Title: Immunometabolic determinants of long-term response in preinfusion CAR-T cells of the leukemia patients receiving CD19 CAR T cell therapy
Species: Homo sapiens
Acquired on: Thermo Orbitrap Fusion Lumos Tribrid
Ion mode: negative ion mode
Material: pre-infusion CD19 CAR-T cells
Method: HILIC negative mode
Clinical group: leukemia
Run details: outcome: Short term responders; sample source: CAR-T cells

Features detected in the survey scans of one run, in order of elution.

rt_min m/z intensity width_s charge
14.52 115.0400 2.5e5 45 -
14.52 112.9897 1.0e5 13 -
14.52 82.0298 5.2e4 125 -
14.52 270.2156 3.1e4 87 -
14.52 197.0490 2.9e4 12 -
14.55 113.9943 8.9e4 14 -
14.55 202.0246 3.1e4 7 -
14.55 202.0611 2.2e5 11 -
14.56 202.0391 4.1e4 5 -
14.56 202.1223 2.9e4 8 -
14.58 288.0018 3.3e4 4 -
14.58 312.9081 2.9e4 108 -
14.58 170.8332 2.8e4 54 -
14.59 112.9991 2.5e5 64 -
14.59 112.9898 9.5e4 7 -
14.59 116.9340 3.5e4 7 -
14.61 202.0507 8.5e4 10 -
14.61 202.4731 7.8e4 16 -
14.62 95.9802 2.9e4 84 -
14.65 202.0438 4.9e4 5 -
14.67 202.0896 2.8e5 4 -
14.68 201.6856 8.0e4 12 -
14.68 178.2920 4.8e4 5 -
14.69 143.0713 1.6e5 226 -
14.70 93.0094 2.3e5 107 -
14.70 202.4722 7.9e4 5 -
14.70 314.8732 3.2e4 31 -
14.70 133.0506 3.0e4 4 -
14.74 112.9890 8.8e4 5 -
14.74 336.9351 3.4e4 44 -
14.74 155.0093 3.1e4 22 -
14.75 113.9942 1.2e5 10 -
14.75 112.9913 6.3e4 3 -
14.75 116.9338 3.7e4 5 -
14.76 93.0094 2.2e5 16 -
14.78 155.0091 2.9e4 3 -
14.78 202.0174 3.0e4 3 -
14.79 113.9942 1.4e5 3 -
14.81 112.9898 7.7e4 8 -
14.82 112.9897 7.9e4 8 -
14.82 288.0130 3.0e4 2 -
14.86 126.9050 6.8e4 163 -
14.86 139.9989 3.0e4 5 -
14.87 180.0376 3.5e4 67 -
14.87 85.0066 3.3e4 3 -
14.91 116.9340 3.8e4 3 -
14.92 283.1913 3.1e4 95 -
14.95 116.0254 2.2e5 306 -
14.95 305.9868 3.1e4 46 -
14.97 137.9405 2.4e5 52 -
14.97 113.9889 1.5e5 111 -
